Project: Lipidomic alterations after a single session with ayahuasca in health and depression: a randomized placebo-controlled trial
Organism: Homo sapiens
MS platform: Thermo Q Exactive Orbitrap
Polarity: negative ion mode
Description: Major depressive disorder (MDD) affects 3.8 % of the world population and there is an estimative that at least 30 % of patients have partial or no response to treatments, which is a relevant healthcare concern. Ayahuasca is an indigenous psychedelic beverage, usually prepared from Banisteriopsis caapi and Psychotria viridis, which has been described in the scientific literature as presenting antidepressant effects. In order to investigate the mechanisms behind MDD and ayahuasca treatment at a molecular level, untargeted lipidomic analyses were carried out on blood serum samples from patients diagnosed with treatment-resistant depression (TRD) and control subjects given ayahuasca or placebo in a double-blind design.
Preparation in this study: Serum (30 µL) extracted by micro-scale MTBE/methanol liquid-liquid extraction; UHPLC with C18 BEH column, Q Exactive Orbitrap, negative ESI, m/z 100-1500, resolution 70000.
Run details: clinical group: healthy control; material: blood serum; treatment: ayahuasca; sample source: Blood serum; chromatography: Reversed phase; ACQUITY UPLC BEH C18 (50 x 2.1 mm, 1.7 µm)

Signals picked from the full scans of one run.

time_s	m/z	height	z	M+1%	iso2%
588	363.2026	1.0e5	-	-	-
588	642.2642	9.7e4	-	-	-
589	733.5495	4.5e5	-	-	-
589	486.3101	1.7e5	-	-	-
589	686.5689	1.3e5	-	-	-
589	287.9115	1.2e5	-	-	-
589	825.3077	1.2e5	-	-	-
589	415.1978	1.2e5	-	-	-
589	345.1919	1.1e5	-	-	-
589	469.3126	1.1e5	-	-	-
589	659.3715	1.1e5	-	-	-
589	279.9179	4.7e5	-	-	-
589	467.2865	1.7e5	-	-	-
589	168.0302	1.2e5	-	-	-
589	845.6105	1.2e5	-	-	-
589	445.2439	1.0e5	-	-	-
589	550.8402	9.0e4	-	-	-
589	229.1443	9.0e4	-	-	-
590	241.1808	1.3e5	-	-	-
590	635.3242	1.2e5	-	-	-
590	463.3285	1.1e5	-	-	-
590	405.2133	1.1e5	-	-	-
591	217.0139	3.7e5	-	-	-
591	537.3816	1.3e5	-	-	-
591	852.6126	1.3e5	-	-	-
592	155.1078	1.1e5	-	-	-
592	473.2392	9.8e4	-	-	-
592	301.0108	1.3e5	-	-	-
592	131.0714	1.1e5	-	-	-
592	487.4008	1.0e5	-	-	-
593	843.6596	1.5e5	-	-	-
593	204.0265	1.3e5	-	-	-
593	275.0265	1.3e5	-	-	-
593	465.4308	1.2e5	-	-	-
593	209.0043	1.0e5	-	-	-
594	526.3320	1.5e5	-	-	-
594	408.8699	1.4e5	-	-	-
594	603.3072	1.2e5	-	-	-
594	619.5672	1.1e5	-	-	-
595	264.9462	1.5e5	-	-	-
595	276.9315	1.4e5	-	-	-
595	278.0009	1.1e5	-	-	-
595	758.5793	1.7e5	1	54	-
595	197.9632	1.6e5	-	-	-
595	428.9152	1.5e5	-	-	-
595	209.9343	1.3e5	-	-	-
596	279.9179	5.3e5	-	-	-
596	563.2840	1.7e5	-	-	-
596	459.2605	1.2e5	-	-	-
596	159.1027	1.0e5	-	-	-
597	239.1289	1.8e5	-	-	-
597	740.3672	1.3e5	-	-	-
597	157.0506	1.6e5	-	-	-
597	169.0171	1.4e5	-	-	-
597	562.2888	1.4e5	-	-	-
597	359.2077	1.3e5	-	-	-
597	221.0667	1.3e5	-	-	-
598	182.9886	1.0e5	-	-	-
599	653.5838	2.2e5	-	-	-
599	229.0449	1.5e5	-	-	-
599	200.1738	1.5e5	-	-	-
599	315.9273	1.4e5	-	-	-
599	453.3952	1.2e5	-	-	-
600	558.3335	1.4e5	-	-	-
600	693.2471	1.4e5	-	-	-
600	314.9159	1.2e5	-	-	-
600	664.3805	3.0e5	1	47	-
600	723.2860	1.6e5	-	-	-
600	375.2027	1.6e5	-	-	-
600	299.1864	1.3e5	-	-	-
600	225.1134	1.0e5	-	-	-
600	393.1714	1.0e5	-	-	-
600	231.0873	1.0e5	-	-	-
600	371.2078	1.0e5	-	-	-
601	173.0819	1.2e5	-	-	-
602	364.8893	1.9e5	-	-	-
602	276.9432	1.6e5	-	-	-
602	328.9591	1.5e5	-	-	-
602	461.2397	1.3e5	-	-	-
602	336.9523	1.2e5	-	-	-
602	551.3632	1.1e5	-	-	-
603	121.9441	2.3e5	-	-	-
603	659.5505	1.0e5	-	-	-
603	568.3579	2.5e5	-	-	-
603	202.9970	2.0e5	-	-	-
603	268.9016	1.4e5	-	-	-
603	216.9890	1.2e5	-	-	-
604	512.3284	1.4e5	-	-	-
604	298.2473	1.4e5	-	-	-
604	379.2523	1.3e5	-	-	-
605	648.3262	2.3e5	-	-	-
605	209.0044	1.8e5	-	-	-
605	431.0301	1.8e5	-	-	-
605	243.1601	1.3e5	-	-	-
605	264.1608	2.7e5	-	-	-
605	327.1808	2.1e5	-	-	-
605	279.0396	1.7e5	-	-	-
605	259.1189	1.6e5	-	-	-
606	183.0331	2.3e5	-	-	-
606	403.2339	1.6e5	-	-	-
607	137.0275	5.6e5	-	-	-
607	681.3022	3.6e5	-	-	-
607	445.2440	2.7e5	-	-	-
607	617.2686	2.4e5	-	-	-
607	766.3430	2.1e5	-	-	-
607	141.0124	2.1e5	-	-	-
607	211.1340	2.1e5	-	-	-
607	331.1763	1.6e5	-	-	-
607	215.1652	1.6e5	-	-	-
607	371.1710	1.6e5	-	-	-
607	379.0552	1.5e5	-	-	-
607	294.8885	1.5e5	-	-	-
607	333.1557	1.5e5	-	-	-
608	318.0362	5.3e5	-	-	-
608	826.3098	3.0e5	-	-	-
608	301.1659	3.0e5	-	-	-
608	644.3577	2.8e5	-	-	-
608	283.1917	2.5e5	-	-	-
608	805.2609	2.1e5	-	-	-
608	389.1819	2.0e5	-	-	-
608	403.1971	2.0e5	-	-	-
608	603.3061	1.9e5	-	-	-
608	693.2471	1.8e5	-	-	-
608	569.3181	1.6e5	-	-	-
608	213.0154	1.6e5	-	-	-
608	173.0455	1.6e5	-	-	-
608	345.1920	1.5e5	-	-	-
608	361.2235	1.4e5	-	-	-
608	762.5993	1.1e5	-	-	-
608	437.0256	3.7e5	-	-	-
608	537.3815	3.7e5	-	-	-
608	319.0339	3.5e5	-	-	-
608	313.1653	2.9e5	-	-	-
608	135.0452	2.8e5	-	-	-
608	415.2339	2.8e5	-	-	-
608	363.0427	2.7e5	-	-	-
608	621.5826	2.7e5	-	-	-
608	357.1922	2.5e5	-	-	-
608	299.1500	2.4e5	-	-	-
608	173.0819	2.0e5	-	-	-
608	777.6158	1.9e5	-	-	-
608	407.2825	1.8e5	-	-	-
608	429.2130	1.8e5	-	-	-
608	201.0769	1.8e5	-	-	-
608	371.2079	1.7e5	-	-	-
608	168.0197	1.7e5	-	-	-
608	227.1292	1.5e5	-	-	-
609	593.1223	4.8e5	-	-	-
609	361.1874	2.9e5	-	-	-
609	651.2471	2.6e5	-	-	-
609	550.5290	2.4e5	-	-	-
609	509.3160	2.2e5	-	-	-
609	369.3011	2.2e5	-	-	-
609	257.1397	2.1e5	-	-	-
609	285.2075	2.1e5	-	-	-
609	665.5829	2.1e5	-	-	-
609	538.3067	2.0e5	-	-	-
609	689.3095	1.9e5	-	-	-
609	461.2401	1.8e5	-	-	-
609	837.3267	1.6e5	-	-	-
609	465.5744	1.2e5	-	-	-
610	229.0381	5.4e5	-	-	-
610	561.3264	3.7e5	-	-	-
610	169.0870	3.5e5	-	-	-
610	449.0982	3.4e5	-	-	-
610	343.1760	1.9e5	-	-	-
610	471.2815	1.8e5	-	-	-
610	229.1081	1.8e5	-	-	-
610	280.9743	1.7e5	-	-	-
610	287.1139	1.6e5	-	-	-
611	377.0040	3.7e5	-	-	-
611	409.4051	3.6e5	-	-	-
611	495.3389	2.8e5	-	-	-
611	684.5978	2.3e5	-	-	-
611	698.3290	2.3e5	-	-	-
611	363.2029	1.6e5	-	-	-
611	356.9752	1.5e5	-	-	-
611	124.8477	1.3e5	-	-	-
611	380.0330	4.5e5	-	-	-
611	242.1762	2.1e5	-	-	-
611	359.0844	1.9e5	-	-	-
613	521.2781	2.3e5	-	-	-
613	187.0977	1.8e5	-	-	-
613	202.9970	1.5e5	-	-	-
613	403.2334	1.5e5	-	-	-
613	235.9537	2.3e5	-	-	-
613	486.3103	2.3e5	-	-	-
613	217.1082	2.2e5	-	-	-
613	243.1602	2.1e5	-	-	-
613	393.2682	1.9e5	-	-	-
613	180.0667	1.7e5	-	-	-
613	724.2877	1.6e5	-	-	-
614	178.1237	3.0e5	-	-	-
614	713.3032	2.1e5	-	-	-
614	745.2954	1.7e5	-	-	-
615	228.2050	2.3e5	-	-	-
615	563.2846	2.3e5	-	-	-
615	271.2282	2.3e5	-	-	-
615	259.1189	2.2e5	-	-	-
615	101.0608	1.9e5	-	-	-
616	343.1764	1.7e5	-	-	-
616	299.1498	2.1e5	-	-	-
617	209.9343	2.2e5	-	-	-
617	547.2615	2.1e5	-	-	-
617	183.0330	2.1e5	-	-	-
617	336.9517	2.0e5	-	-	-
617	879.2792	1.9e5	-	-	-
618	853.5901	2.3e5	-	-	-
618	300.9123	2.2e5	-	-	-
618	287.9117	2.2e5	-	-	-
618	141.0243	1.9e5	-	-	-
618	239.0959	1.8e5	-	-	-
619	389.0768	4.4e5	-	-	-
619	269.2124	2.7e5	-	-	-
619	507.4784	2.6e5	-	-	-
619	510.9191	2.2e5	-	-	-
619	556.8569	2.0e5	-	-	-
619	619.3508	2.0e5	-	-	-
619	457.9990	1.9e5	-	-	-
620	298.1566	1.9e5	-	-	-
621	213.0258	3.9e5	-	-	-
621	760.5697	3.0e5	-	-	-
621	271.1190	2.3e5	-	-	-
621	306.0268	2.2e5	-	-	-
621	275.0265	2.0e5	-	-	-
621	373.0111	1.7e5	-	-	-
621	217.0135	3.8e5	-	-	-
621	312.8991	2.3e5	-	-	-
621	592.9217	1.6e5	-	-	-
622	314.9159	3.6e5	-	-	-
622	300.0808	3.1e5	-	-	-
622	387.2029	2.8e5	-	-	-
622	243.1239	2.7e5	-	-	-
622	259.1552	2.3e5	-	-	-
622	435.8612	2.0e5	-	-	-
622	844.5649	1.9e5	-	-	-
623	336.9521	3.4e5	-	-	-
623	301.0109	2.4e5	-	-	-
623	537.0172	2.0e5	-	-	-
624	973.7855	3.3e5	-	-	-
624	327.1808	2.6e5	-	-	-
624	364.8893	2.1e5	-	-	-
624	345.1555	2.1e5	-	-	-
624	941.8066	5.5e5	1	66	-
624	950.6111	4.2e5	-	-	-
624	512.8562	3.7e5	-	-	-
624	491.2456	3.5e5	-	-	-
624	369.3012	3.0e5	-	-	-
624	396.8768	2.5e5	-	-	-
624	821.6022	2.3e5	-	-	-
624	421.3002	2.2e5	-	-	-
624	363.0427	1.7e5	-	-	-
625	155.9470	4.8e5	-	-	-
625	476.9845	4.3e5	-	-	-
625	769.3171	3.6e5	-	-	-
625	200.9453	3.0e5	-	-	-
625	330.9472	2.6e5	-	-	-
625	297.0083	2.1e5	-	-	-
626	643.3559	5.1e5	-	-	-
626	392.9053	5.1e5	-	-	-
626	238.9896	5.0e5	-	-	-
626	293.8914	4.9e5	-	-	-
626	805.2608	3.1e5	-	-	-
626	203.9908	2.6e5	-	-	-
626	469.3119	2.3e5	-	-	-
626	690.5614	2.1e5	-	-	-
626	112.9824	1.7e5	-	-	-
626	490.8735	4.1e5	-	-	-
626	602.3107	2.8e5	-	-	-
626	825.3086	2.8e5	-	-	-
626	675.3473	2.6e5	-	-	-
626	401.2183	2.4e5	-	-	-
626	332.8840	2.3e5	-	-	-
626	465.0421	2.1e5	-	-	-
626	361.1870	2.0e5	-	-	-
627	156.9441	3.5e5	-	-	-
627	547.2618	2.7e5	-	-	-
627	268.9016	2.3e5	-	-	-
627	556.8572	2.0e5	-	-	-
628	217.0135	5.4e5	-	-	-
628	448.9970	4.3e5	-	-	-
628	598.3517	4.1e5	-	-	-
628	695.6310	4.0e5	-	-	-
628	593.3188	3.7e5	-	-	-
628	315.9275	3.5e5	-	-	-
628	328.9591	3.2e5	-	-	-
628	644.3570	2.7e5	-	-	-
628	464.0163	2.6e5	-	-	-
628	465.5756	1.8e5	-	-	-
629	603.2519	4.7e5	1	39	-
629	166.0510	4.7e5	-	-	-
629	474.8541	4.5e5	-	-	-
629	494.8996	4.0e5	-	-	-
629	457.9992	2.9e5	-	-	-
629	686.5693	2.6e5	-	-	-
629	977.5846	2.3e5	-	-	-
629	537.6796	2.2e5	-	-	-
629	370.8689	5.6e5	-	-	-
629	480.3255	4.6e5	-	-	-
629	408.8702	3.9e5	-	-	-
629	621.2079	3.6e5	-	-	-
629	312.8992	3.4e5	-	-	-
629	661.5265	3.3e5	-	-	-
629	156.9985	2.6e5	-	-	-
629	902.6009	2.6e5	-	-	-
629	377.0040	2.4e5	-	-	-
629	415.2340	2.4e5	-	-	-
629	316.9247	2.3e5	-	-	-
629	445.2435	2.1e5	-	-	-
630	483.2637	5.7e5	-	-	-
630	336.9644	5.3e5	-	-	-
630	543.2302	5.2e5	1	41	-
630	725.2847	5.2e5	1	32	-
630	765.3412	4.7e5	-	-	-
630	360.9770	4.4e5	-	-	-
630	804.2632	4.2e5	-	-	-
630	711.3427	4.1e5	-	-	-
630	733.5659	4.0e5	-	-	-
630	796.5464	3.8e5	-	-	-
630	819.3131	3.7e5	1	62	-
630	603.3247	3.3e5	-	-	-
630	689.5578	3.3e5	-	-	-
630	770.3162	3.2e5	-	-	-
630	375.2938	3.1e5	-	-	-
630	855.5936	2.5e5	-	-	-
630	490.2508	2.3e5	-	-	-
630	124.8493	2.0e5	-	-	-
631	330.8928	5.3e5	-	-	-
631	237.9928	5.0e5	-	-	-
631	531.2852	4.4e5	-	-	-
631	844.6073	4.1e5	-	-	-
631	291.0077	3.5e5	-	-	-
631	304.9644	3.0e5	-	-	-
631	496.8908	3.0e5	-	-	-
631	311.2958	2.9e5	-	-	-
631	550.8403	2.8e5	-	-	-
631	951.6141	2.8e5	-	-	-
631	393.2679	2.8e5	-	-	-
631	245.1031	2.8e5	-	-	-
631	173.0455	2.6e5	-	-	-
631	124.8484	2.0e5	-	-	-
631	561.4528	3.9e5	-	-	-
631	375.8945	3.6e5	-	-	-
631	743.3365	3.6e5	-	-	-
631	670.5752	2.9e5	-	-	-
631	487.2904	2.8e5	-	-	-
631	199.0977	2.6e5	-	-	-
631	217.0170	2.2e5	-	-	-
631	334.9386	2.1e5	-	-	-
632	141.0112	4.1e5	-	-	-
632	619.3505	3.6e5	-	-	-
632	412.9507	3.4e5	-	-	-
632	621.4739	3.4e5	-	-	-
632	407.2826	3.3e5	-	-	-
632	372.8864	3.0e5	-	-	-
632	209.9343	2.9e5	-	-	-
632	712.3064	2.6e5	-	-	-
632	402.9975	2.2e5	-	-	-
633	526.3313	3.9e5	-	-	-
633	328.8849	3.1e5	-	-	-
633	537.2925	3.0e5	-	-	-
633	869.6757	2.9e5	-	-	-
633	472.9173	2.9e5	-	-	-
633	101.0608	2.7e5	-	-	-
633	602.3102	2.4e5	-	-	-
633	886.5798	2.3e5	-	-	-
634	535.3862	5.5e5	1	29	-
634	352.9488	5.1e5	-	-	-
634	276.9432	4.8e5	-	-	-
634	311.9018	4.6e5	-	-	-
634	294.8885	3.4e5	-	-	-
634	471.2816	2.7e5	-	-	-
634	403.2339	2.6e5	-	-	-
634	649.5059	4.4e5	-	-	-
634	982.5984	3.9e5	1	60	-
634	478.9859	3.0e5	-	-	-
634	821.6025	2.4e5	-	-	-
635	216.9943	5.3e5	-	-	-
635	279.9179	3.7e5	-	-	-
635	507.4783	3.5e5	-	-	-
635	689.3092	3.4e5	-	-	-
635	375.1664	2.9e5	-	-	-
635	416.9757	2.8e5	-	-	-
635	373.0105	2.5e5	-	-	-
635	876.5512	2.4e5	-	-	-
635	183.1026	2.4e5	-	-	-
636	156.0013	3.8e5	-	-	-
636	707.6562	3.1e5	-	-	-
636	338.9138	3.0e5	-	-	-
636	242.2208	2.9e5	-	-	-
636	235.9538	2.9e5	-	-	-
636	556.8576	2.7e5	-	-	-
636	396.8767	2.6e5	-	-	-
636	255.9490	4.1e5	-	-	-
636	217.0883	2.5e5	-	-	-
636	283.1918	2.2e5	-	-	-
636	469.0294	2.0e5	-	-	-
637	187.0099	5.6e5	-	-	-
637	394.9799	4.2e5	-	-	-
637	572.8767	3.3e5	-	-	-
